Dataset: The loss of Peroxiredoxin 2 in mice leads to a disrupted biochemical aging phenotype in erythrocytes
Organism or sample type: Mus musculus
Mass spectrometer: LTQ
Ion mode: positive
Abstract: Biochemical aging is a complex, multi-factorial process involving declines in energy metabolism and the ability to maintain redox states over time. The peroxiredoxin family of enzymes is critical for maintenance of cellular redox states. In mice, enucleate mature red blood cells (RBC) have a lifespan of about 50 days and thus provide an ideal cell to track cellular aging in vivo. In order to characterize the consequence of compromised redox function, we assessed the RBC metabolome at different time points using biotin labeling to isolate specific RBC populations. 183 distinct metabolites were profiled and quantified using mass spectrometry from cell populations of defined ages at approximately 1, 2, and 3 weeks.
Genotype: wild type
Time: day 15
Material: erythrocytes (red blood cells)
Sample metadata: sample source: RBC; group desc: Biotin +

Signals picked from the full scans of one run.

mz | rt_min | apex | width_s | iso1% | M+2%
391.0 | 1.34 | 2.5e4 | 6 | - | -
101.2 | 1.34 | 2.2e4 | 20 | - | -
245.9 | 1.34 | 2.2e4 | 2 | - | -
797.0 | 1.34 | 2.0e4 | 3 | - | -
366.0 | 1.34 | 2.0e4 | 2 | - | -
334.2 | 1.34 | 1.7e4 | 2 | - | -
335.0 | 1.34 | 1.6e4 | 1 | - | -
422.4 | 1.34 | 1.3e4 | 3 | - | -
367.2 | 1.34 | 1.3e4 | 1 | - | -
339.2 | 1.34 | 1.1e4 | 2 | - | -
418.5 | 1.34 | 9.9e3 | 7 | - | -
336.7 | 1.35 | 3.7e4 | 3 | 35 | -
355.2 | 1.35 | 3.6e4 | 2 | 29 | 23
639.6 | 1.35 | 3.4e4 | 1 | - | -
579.8 | 1.35 | 3.3e4 | 3 | 41 | -
385.9 | 1.35 | 2.0e4 | 3 | - | -
419.1 | 1.35 | 1.6e4 | 3 | - | -
632.6 | 1.35 | 1.3e4 | 1 | - | -
409.1 | 1.35 | 1.3e4 | 4 | - | -
401.5 | 1.35 | 1.1e4 | 3 | - | -
354.2 | 1.35 | 1.0e4 | 5 | - | -
182.1 | 1.36 | 4.0e4 | 22 | - | -
503.9 | 1.36 | 3.6e4 | 3 | - | -
320.0 | 1.36 | 2.0e4 | 2 | 27 | -
544.3 | 1.36 | 1.7e4 | 3 | - | -
504.5 | 1.36 | 1.6e4 | 2 | 19 | -
402.5 | 1.36 | 1.4e4 | 2 | - | -
310.9 | 1.36 | 1.4e4 | 3 | - | -
375.3 | 1.36 | 1.4e4 | 2 | - | -
314.1 | 1.36 | 1.1e4 | 8 | - | -
331.0 | 1.36 | 1.1e4 | 3 | - | -
174.2 | 1.37 | 3.4e4 | 2 | - | -
126.2 | 1.37 | 1.7e4 | 6 | - | -
344.2 | 1.38 | 1.1e4 | 2 | - | -
388.2 | 1.39 | 7.9e4 | 3 | 16 | -
380.2 | 1.39 | 2.7e4 | 1 | 24 | -
165.0 | 1.39 | 1.9e4 | 21 | - | -
262.1 | 1.39 | 1.7e4 | 3 | - | -
329.3 | 1.39 | 2.0e4 | 3 | - | -
775.2 | 1.39 | 1.7e4 | 2 | - | -
214.1 | 1.39 | 1.2e4 | 7 | - | -
200.1 | 1.40 | 1.9e4 | 21 | - | -
238.2 | 1.40 | 1.2e4 | 2 | - | -
226.1 | 1.41 | 1.9e4 | 3 | - | -
328.2 | 1.41 | 1.6e4 | 4 | - | -
205.1 | 1.42 | 3.5e4 | 8 | - | -
199.0 | 1.42 | 4.1e4 | 20 | - | -
218.1 | 1.42 | 3.3e4 | 2 | - | -
232.1 | 1.42 | 1.5e4 | 4 | - | -
162.1 | 1.42 | 1.3e4 | 20 | - | -
366.2 | 1.42 | 1.2e4 | 1 | - | -
209.2 | 1.43 | 2.3e4 | 10 | - | -
204.1 | 1.43 | 1.8e4 | 8 | - | -
329.9 | 1.43 | 1.3e4 | 8 | - | -
322.2 | 1.44 | 5.3e4 | 2 | 29 | -
411.4 | 1.44 | 2.6e4 | 9 | 29 | -
168.1 | 1.45 | 5.4e4 | 9 | - | -
179.1 | 1.45 | 1.6e4 | 20 | - | -
206.1 | 1.45 | 1.1e4 | 7 | - | -
365.1 | 1.45 | 1.0e4 | 6 | - | -
132.1 | 1.46 | 9.0e4 | 2 | - | -
228.1 | 1.46 | 1.1e4 | 8 | - | -
121.1 | 1.47 | 5.6e4 | 7 | - | -
286.1 | 1.50 | 2.1e4 | 2 | - | -
299.2 | 1.50 | 1.2e4 | 3 | - | -
249.2 | 1.50 | 1.1e4 | 3 | - | -
267.1 | 1.50 | 1.0e4 | 3 | - | -
157.2 | 1.50 | 4.8e4 | 2 | - | -
590.1 | 1.50 | 2.4e4 | 3 | - | -
285.1 | 1.50 | 2.2e4 | 2 | - | -
341.0 | 1.50 | 1.3e4 | 2 | - | -
351.1 | 1.50 | 1.2e4 | 5 | - | -
230.1 | 1.50 | 1.1e4 | 26 | - | -
266.0 | 1.51 | 3.2e4 | 2 | - | -
241.0 | 1.51 | 2.8e4 | 3 | - | -
613.3 | 1.51 | 2.6e4 | 2 | - | -
614.2 | 1.51 | 2.2e4 | 2 | - | -
528.2 | 1.51 | 1.7e4 | 3 | - | -
527.1 | 1.51 | 1.5e4 | 3 | - | -
243.1 | 1.51 | 1.5e4 | 2 | - | -
306.3 | 1.51 | 1.4e4 | 3 | - | -
447.1 | 1.51 | 1.4e4 | 3 | - | -
283.1 | 1.52 | 1.9e4 | 3 | - | -
402.5 | 1.52 | 1.7e4 | 3 | - | -
291.0 | 1.52 | 1.3e4 | 3 | - | -
242.1 | 1.52 | 1.2e4 | 4 | - | -
322.0 | 1.52 | 1.2e4 | 3 | - | -
262.2 | 1.52 | 1.6e4 | 3 | - | -
410.2 | 1.52 | 1.2e4 | 1 | - | -
380.1 | 1.54 | 1.2e4 | 2 | - | -
126.1 | 1.55 | 9.1e4 | 2 | - | -
158.2 | 1.55 | 1.5e4 | 5 | - | -
411.4 | 1.56 | 2.3e4 | 7 | - | -
122.2 | 1.57 | 1.1e4 | 12 | - | -
278.3 | 1.58 | 1.5e4 | 11 | - | -
121.1 | 1.59 | 6.1e4 | 20 | - | -
529.0 | 1.59 | 1.4e4 | 9 | - | -
226.2 | 1.61 | 1.7e4 | 3 | - | -
103.2 | 1.63 | 2.3e4 | 30 | - | -
259.9 | 1.63 | 1.3e4 | 20 | - | -
221.1 | 1.63 | 1.1e4 | 20 | - | -
394.4 | 1.64 | 6.3e4 | 6 | - | -
323.3 | 1.64 | 5.6e4 | 2 | - | -
336.9 | 1.64 | 4.4e4 | 1 | 21 | -
645.2 | 1.64 | 2.1e4 | 2 | - | -
410.2 | 1.64 | 1.0e4 | 2 | - | -
187.1 | 1.65 | 5.0e4 | 3 | - | -
410.9 | 1.65 | 2.1e4 | 13 | - | -
192.0 | 1.65 | 1.3e4 | 20 | - | -
411.3 | 1.66 | 3.0e4 | 4 | - | -
352.1 | 1.66 | 1.7e4 | 2 | 25 | -
142.2 | 1.67 | 1.0e4 | 51 | - | -
134.2 | 1.70 | 3.5e4 | 10 | - | -
117.1 | 1.71 | 2.6e4 | 3 | - | -
163.1 | 1.71 | 2.4e4 | 30 | - | -
461.1 | 1.71 | 1.1e4 | 1 | 28 | -
240.1 | 1.73 | 2.6e4 | 2 | - | -
411.8 | 1.74 | 2.5e4 | 3 | - | -
148.2 | 1.75 | 2.7e4 | 20 | - | -
207.1 | 1.76 | 1.3e4 | 19 | - | -
412.1 | 1.76 | 1.4e4 | 6 | - | -
375.7 | 1.76 | 1.4e4 | 5 | - | -
160.1 | 1.79 | 1.5e4 | 19 | - | -
191.1 | 1.79 | 1.6e4 | 6 | - | -
105.1 | 1.82 | 2.5e4 | 4 | - | -
104.2 | 1.82 | 1.7e4 | 30 | - | -
185.1 | 1.83 | 7.4e4 | 2 | - | -
198.0 | 1.83 | 4.8e4 | 20 | - | -
184.1 | 1.83 | 2.3e4 | 21 | - | -
145.1 | 1.83 | 1.8e4 | 20 | - | -
216.2 | 1.83 | 1.7e4 | 19 | - | -
215.1 | 1.83 | 1.7e4 | 14 | - | -
220.0 | 1.83 | 1.3e4 | 20 | - | -
302.2 | 1.84 | 3.3e4 | 2 | - | -
308.0 | 1.85 | 3.4e4 | 2 | - | -
354.1 | 1.85 | 1.8e4 | 2 | 34 | 29
388.1 | 1.85 | 1.2e4 | 3 | - | -
393.5 | 1.85 | 1.0e4 | 3 | - | -
305.0 | 1.86 | 2.9e4 | 2 | - | -
280.0 | 1.86 | 2.8e4 | 2 | - | -
243.2 | 1.86 | 2.3e4 | 2 | - | -
233.3 | 1.86 | 2.2e4 | 7 | - | -
345.1 | 1.86 | 1.6e4 | 2 | - | -
369.1 | 1.86 | 1.6e4 | 3 | - | -
368.2 | 1.86 | 1.6e4 | 2 | - | -
273.0 | 1.86 | 1.4e4 | 2 | - | -
319.1 | 1.86 | 1.3e4 | 2 | - | -
423.3 | 1.86 | 1.1e4 | 2 | - | -
313.8 | 1.86 | 1.0e4 | 2 | - | -
234.0 | 1.86 | 5.5e4 | 14 | - | -
567.1 | 1.86 | 2.4e4 | 3 | - | -
389.9 | 1.86 | 1.5e4 | 2 | - | -
380.2 | 1.86 | 1.4e4 | 3 | 36 | -
336.0 | 1.86 | 1.3e4 | 2 | - | -
306.6 | 1.86 | 1.2e4 | 3 | - | -
531.2 | 1.86 | 1.1e4 | 4 | 25 | -
330.0 | 1.87 | 5.1e4 | 3 | 28 | 8
805.6 | 1.87 | 1.4e4 | 5 | - | -
419.3 | 1.88 | 1.4e4 | 4 | 21 | 14
475.2 | 1.88 | 1.7e4 | 2 | 29 | -
394.5 | 1.90 | 6.9e4 | 6 | - | -
225.1 | 1.90 | 2.1e4 | 3 | - | -
101.2 | 1.90 | 2.0e4 | 23 | - | -
193.2 | 1.90 | 1.5e4 | 20 | - | -
412.3 | 1.91 | 1.2e4 | 4 | - | -
311.2 | 1.91 | 1.1e4 | 2 | - | -
119.1 | 1.92 | 2.1e4 | 40 | - | -
436.1 | 1.95 | 7.4e4 | 2 | 25 | 8
217.1 | 1.96 | 5.3e4 | 25 | - | -
240.1 | 1.98 | 1.9e4 | 2 | - | -
245.1 | 1.98 | 1.8e4 | 2 | - | -
120.2 | 1.98 | 1.3e4 | 11 | - | -
231.1 | 1.98 | 8.7e4 | 2 | - | -
209.1 | 1.98 | 3.5e4 | 3 | - | -
178.1 | 1.98 | 2.7e4 | 65 | - | -
246.1 | 1.98 | 1.5e4 | 3 | - | -
531.2 | 1.98 | 1.5e4 | 2 | 29 | -
233.2 | 1.99 | 1.6e4 | 31 | - | -
328.3 | 1.99 | 1.1e4 | 2 | - | -
184.1 | 2.00 | 2.4e4 | 21 | - | -
218.1 | 2.00 | 2.0e4 | 29 | - | -
286.2 | 2.01 | 1.1e4 | 3 | - | -
115.2 | 2.02 | 3.1e4 | 4 | - | -
134.2 | 2.02 | 2.5e4 | 17 | - | -
422.1 | 2.02 | 9.9e3 | 3 | 33 | -
316.2 | 2.03 | 2.3e4 | 2 | 28 | -
354.2 | 2.04 | 1.1e4 | 8 | - | -
242.2 | 2.04 | 2.1e4 | 2 | - | -
445.1 | 2.06 | 2.8e4 | 2 | 24 | -
121.1 | 2.07 | 5.5e4 | 21 | - | -
394.5 | 2.08 | 6.1e4 | 5 | - | -
293.3 | 2.08 | 1.4e4 | 3 | - | -
201.0 | 2.09 | 3.3e4 | 21 | - | -
206.1 | 2.09 | 2.3e4 | 20 | - | -
410.4 | 2.09 | 2.3e4 | 9 | - | -
411.7 | 2.10 | 2.6e4 | 11 | - | -
255.1 | 2.10 | 2.2e4 | 3 | - | -
410.0 | 2.10 | 1.6e4 | 6 | - | -
229.0 | 2.11 | 4.3e4 | 2 | - | -
228.2 | 2.11 | 2.8e4 | 2 | - | -
230.0 | 2.11 | 2.1e4 | 2 | - | -
235.1 | 2.11 | 1.3e4 | 12 | - | -
392.1 | 2.12 | 1.3e4 | 3 | - | -
287.0 | 2.12 | 1.1e4 | 2 | - | -
279.8 | 2.14 | 4.5e4 | 3 | 18 | -
339.2 | 2.15 | 1.1e4 | 4 | - | -
146.1 | 2.17 | 5.5e4 | 2 | - | -
300.2 | 2.19 | 1.9e4 | 2 | - | -
301.0 | 2.19 | 1.1e4 | 2 | - | -
194.1 | 2.20 | 3.2e4 | 21 | - | -
318.1 | 2.21 | 1.4e4 | 2 | - | -
312.1 | 2.21 | 1.3e4 | 3 | - | -
603.9 | 2.22 | 6.7e4 | 2 | 23 | -
232.2 | 2.22 | 3.1e4 | 3 | - | -
837.0 | 2.22 | 2.2e4 | 2 | - | -
439.0 | 2.22 | 2.1e4 | 2 | - | -
344.0 | 2.22 | 1.9e4 | 2 | - | -
333.3 | 2.22 | 1.1e4 | 2 | - | -
340.8 | 2.22 | 1.1e4 | 3 | - | -
373.7 | 2.22 | 1.0e4 | 3 | - | -
522.9 | 2.23 | 1.2e4 | 2 | - | -
441.1 | 2.23 | 1.1e4 | 2 | - | -
308.9 | 2.23 | 1.0e4 | 2 | - | -
411.1 | 2.24 | 2.9e4 | 8 | - | -
205.1 | 2.25 | 5.7e4 | 2 | - | -
117.1 | 2.25 | 2.4e4 | 2 | - | -
256.1 | 2.26 | 5.9e4 | 3 | 24 | -
261.2 | 2.26 | 1.4e4 | 3 | - | -
316.2 | 2.27 | 7.2e4 | 2 | 18 | -
275.2 | 2.27 | 4.2e4 | 2 | 21 | -
445.1 | 2.27 | 1.9e4 | 2 | 35 | 16
253.1 | 2.27 | 1.7e4 | 2 | - | -
164.0 | 2.28 | 4.4e4 | 44 | - | -
284.1 | 2.28 | 2.2e4 | 2 | - | -
289.0 | 2.28 | 2.1e4 | 4 | - | -
283.1 | 2.28 | 1.7e4 | 8 | - | -
126.1 | 2.29 | 2.7e4 | 2 | - | -
278.3 | 2.29 | 1.6e4 | 10 | - | -
523.9 | 2.29 | 1.6e4 | 2 | - | -
244.1 | 2.30 | 3.1e4 | 2 | - | -
245.1 | 2.30 | 2.6e4 | 6 | - | -
176.1 | 2.30 | 1.9e4 | 22 | - | -
144.2 | 2.30 | 1.5e4 | 14 | - | -
252.1 | 2.30 | 1.1e4 | 4 | - | -
148.2 | 2.30 | 3.6e4 | 16 | - | -
118.2 | 2.30 | 1.6e4 | 45 | - | -
113.2 | 2.30 | 1.2e4 | 22 | - | -
239.2 | 2.31 | 1.8e4 | 12 | - | -
412.3 | 2.31 | 1.7e4 | 4 | - | -
329.8 | 2.32 | 2.1e4 | 10 | - | -
410.2 | 2.33 | 1.7e4 | 12 | - | -
300.3 | 2.33 | 4.3e4 | 1 | - | -
445.1 | 2.33 | 4.2e4 | 2 | - | -
411.6 | 2.36 | 3.7e4 | 8 | - | -
224.0 | 2.36 | 2.9e4 | 20 | - | -
121.1 | 2.36 | 4.8e4 | 21 | - | -
323.4 | 2.37 | 1.3e4 | 14 | - | -
445.1 | 2.38 | 3.9e4 | 3 | 31 | 10
259.9 | 2.38 | 1.4e4 | 17 | - | -
409.8 | 2.39 | 1.9e4 | 3 | - | -
333.2 | 2.39 | 1.1e4 | 2 | - | -
453.9 | 2.39 | 1.0e4 | 3 | 35 | -
307.1 | 2.39 | 1.0e4 | 2 | - | -
411.0 | 2.40 | 3.4e4 | 3 | - | -
394.5 | 2.41 | 7.3e4 | 13 | - | -
172.2 | 2.41 | 3.2e4 | 23 | - | -
137.2 | 2.41 | 2.0e4 | 21 | - | -
533.1 | 2.41 | 1.5e4 | 2 | 24 | -
218.1 | 2.42 | 2.1e4 | 22 | - | -
177.0 | 2.42 | 2.1e4 | 23 | - | -
149.1 | 2.43 | 4.0e4 | 66 | - | -
408.7 | 2.44 | 1.2e4 | 3 | - | -
445.1 | 2.45 | 3.8e4 | 2 | - | -
473.1 | 2.45 | 1.2e4 | 2 | - | -
468.1 | 2.46 | 5.1e4 | 2 | 25 | 19
409.2 | 2.46 | 1.2e4 | 12 | - | -
162.1 | 2.46 | 2.1e4 | 24 | - | -
416.3 | 2.47 | 1.6e4 | 3 | - | -
122.2 | 2.47 | 1.3e4 | 43 | - | -
163.1 | 2.48 | 2.6e4 | 24 | - | -
145.1 | 2.49 | 2.5e4 | 23 | - | -
133.1 | 2.49 | 2.2e4 | 24 | - | -
261.2 | 2.49 | 2.0e4 | 3 | - | -
410.2 | 2.49 | 1.8e4 | 4 | - | -
242.1 | 2.49 | 1.5e4 | 4 | - | -
507.8 | 2.49 | 1.3e4 | 3 | 48 | 17
305.2 | 2.49 | 1.3e4 | 2 | - | -
300.1 | 2.49 | 6.2e4 | 2 | 29 | 12
206.1 | 2.49 | 5.4e4 | 2 | - | -
319.2 | 2.50 | 3.3e4 | 2 | 23 | -
160.1 | 2.50 | 1.7e4 | 22 | - | -
313.0 | 2.50 | 1.7e4 | 14 | - | -
418.4 | 2.50 | 1.3e4 | 14 | - | -
297.1 | 2.50 | 1.2e4 | 4 | - | -
412.8 | 2.50 | 1.1e4 | 11 | - | -
259.3 | 2.50 | 1.1e4 | 5 | - | -
411.4 | 2.52 | 4.9e4 | 10 | - | -
328.2 | 2.52 | 2.4e4 | 3 | - | -
230.0 | 2.53 | 1.8e4 | 3 | - | -
235.1 | 2.53 | 1.5e4 | 22 | - | -
475.2 | 2.54 | 1.3e4 | 2 | 25 | -
165.0 | 2.55 | 2.7e4 | 23 | - | -
474.1 | 2.55 | 1.5e4 | 3 | - | -
805.2 | 2.55 | 1.3e4 | 4 | - | -
410.6 | 2.55 | 2.5e4 | 5 | - | -
408.7 | 2.55 | 1.0e4 | 5 | - | -
258.0 | 2.57 | 2.0e4 | 2 | - | -
220.1 | 2.57 | 1.7e4 | 18 | - | -
227.2 | 2.57 | 4.0e4 | 2 | - | -
179.1 | 2.57 | 3.4e4 | 3 | - | -
284.1 | 2.57 | 3.4e4 | 2 | - | -
219.1 | 2.57 | 3.1e4 | 2 | - | -
228.1 | 2.57 | 2.6e4 | 3 | - | -
134.2 | 2.57 | 2.0e4 | 22 | - | -
251.1 | 2.57 | 1.9e4 | 17 | - | -
289.2 | 2.57 | 1.3e4 | 2 | - | -
257.0 | 2.57 | 1.2e4 | 3 | - | -
199.0 | 2.58 | 6.3e4 | 45 | - | -
214.0 | 2.58 | 3.5e4 | 2 | - | -
161.0 | 2.58 | 2.0e4 | 39 | - | -
189.1 | 2.58 | 1.8e4 | 22 | - | -
811.0 | 2.58 | 1.0e4 | 3 | - | -
261.2 | 2.60 | 6.3e4 | 2 | 20 | -
284.9 | 2.60 | 2.6e4 | 3 | - | -
229.1 | 2.60 | 2.2e4 | 4 | - | -
304.0 | 2.60 | 1.4e4 | 6 | - | -
584.9 | 2.60 | 7.8e4 | 1 | 46 | -
190.1 | 2.60 | 7.7e4 | 2 | - | -
299.9 | 2.60 | 6.0e4 | 2 | - | -
337.8 | 2.60 | 4.9e4 | 1 | 22 | -
335.6 | 2.60 | 4.6e4 | 2 | - | -
439.0 | 2.60 | 3.6e4 | 2 | - | -
354.1 | 2.60 | 3.3e4 | 3 | - | -
356.0 | 2.60 | 2.8e4 | 1 | - | -
421.1 | 2.60 | 2.8e4 | 2 | - | -
447.7 | 2.60 | 2.5e4 | 1 | - | -
272.1 | 2.60 | 2.5e4 | 2 | - | -
557.8 | 2.60 | 2.4e4 | 2 | - | -
440.2 | 2.60 | 2.3e4 | 1 | - | -
269.1 | 2.60 | 2.2e4 | 2 | - | -
357.1 | 2.60 | 2.0e4 | 2 | - | -
412.2 | 2.60 | 2.0e4 | 6 | - | -
271.1 | 2.60 | 1.9e4 | 3 | - | -
436.1 | 2.60 | 1.8e4 | 4 | - | -
221.2 | 2.60 | 1.8e4 | 2 | - | -
299.1 | 2.60 | 1.7e4 | 2 | - | -
445.0 | 2.60 | 1.6e4 | 2 | - | -
446.9 | 2.60 | 1.5e4 | 1 | - | -
426.0 | 2.60 | 1.5e4 | 2 | - | -
298.1 | 2.60 | 1.4e4 | 2 | - | -
277.1 | 2.60 | 1.3e4 | 3 | - | -
270.2 | 2.60 | 1.2e4 | 3 | - | -
365.3 | 2.60 | 1.2e4 | 1 | - | -
377.3 | 2.60 | 1.2e4 | 2 | - | -
441.2 | 2.60 | 1.1e4 | 1 | - | -
366.3 | 2.60 | 1.1e4 | 2 | - | -
588.9 | 2.60 | 1.1e4 | 2 | - | -
363.2 | 2.60 | 1.1e4 | 4 | - | -
428.1 | 2.60 | 1.1e4 | 3 | - | -
420.1 | 2.60 | 9.9e3 | 4 | - | -
374.9 | 2.61 | 9.0e4 | 2 | - | -
353.0 | 2.61 | 7.8e4 | 3 | - | -
334.4 | 2.61 | 1.8e4 | 2 | - | -
389.1 | 2.61 | 1.2e4 | 1 | - | -
352.0 | 2.61 | 5.7e4 | 2 | - | -
318.7 | 2.61 | 4.1e4 | 3 | - | -
374.2 | 2.61 | 3.5e4 | 2 | - | -
183.1 | 2.61 | 2.7e4 | 30 | - | -
590.1 | 2.61 | 2.0e4 | 3 | - | -
601.0 | 2.61 | 1.9e4 | 3 | 57 | -
578.1 | 2.61 | 1.2e4 | 2 | 61 | -
427.1 | 2.61 | 1.2e4 | 3 | - | -
589.5 | 2.61 | 1.2e4 | 3 | - | -
571.7 | 2.61 | 1.1e4 | 2 | - | -
373.2 | 2.61 | 1.0e4 | 2 | - | -
603.0 | 2.61 | 1.0e4 | 3 | - | -
574.8 | 2.62 | 6.5e4 | 2 | 18 | 24
641.1 | 2.62 | 4.7e4 | 2 | 22 | -
460.2 | 2.62 | 4.6e4 | 3 | 27 | -
406.5 | 2.62 | 4.4e4 | 3 | - | -
422.1 | 2.62 | 3.8e4 | 2 | 36 | -
216.1 | 2.62 | 3.2e4 | 2 | - | -
383.4 | 2.62 | 2.3e4 | 3 | - | -
407.2 | 2.62 | 2.2e4 | 2 | - | -
419.1 | 2.62 | 2.2e4 | 3 | - | -
596.6 | 2.62 | 1.9e4 | 2 | - | -
638.0 | 2.62 | 1.6e4 | 2 | - | -
532.8 | 2.62 | 1.4e4 | 1 | - | -
314.0 | 2.62 | 1.3e4 | 6 | - | -
604.2 | 2.62 | 1.2e4 | 2 | - | -
579.8 | 2.62 | 1.1e4 | 3 | - | -
622.9 | 2.63 | 8.0e4 | 2 | - | -
605.9 | 2.63 | 6.4e4 | 2 | 62 | 18
244.0 | 2.63 | 6.2e4 | 2 | - | -
367.1 | 2.63 | 5.6e4 | 2 | - | -
245.0 | 2.63 | 4.9e4 | 3 | - | -
591.0 | 2.63 | 4.4e4 | 2 | 24 | -
639.7 | 2.63 | 4.4e4 | 2 | - | -
573.8 | 2.63 | 4.2e4 | 3 | - | -
569.3 | 2.63 | 2.8e4 | 2 | - | -
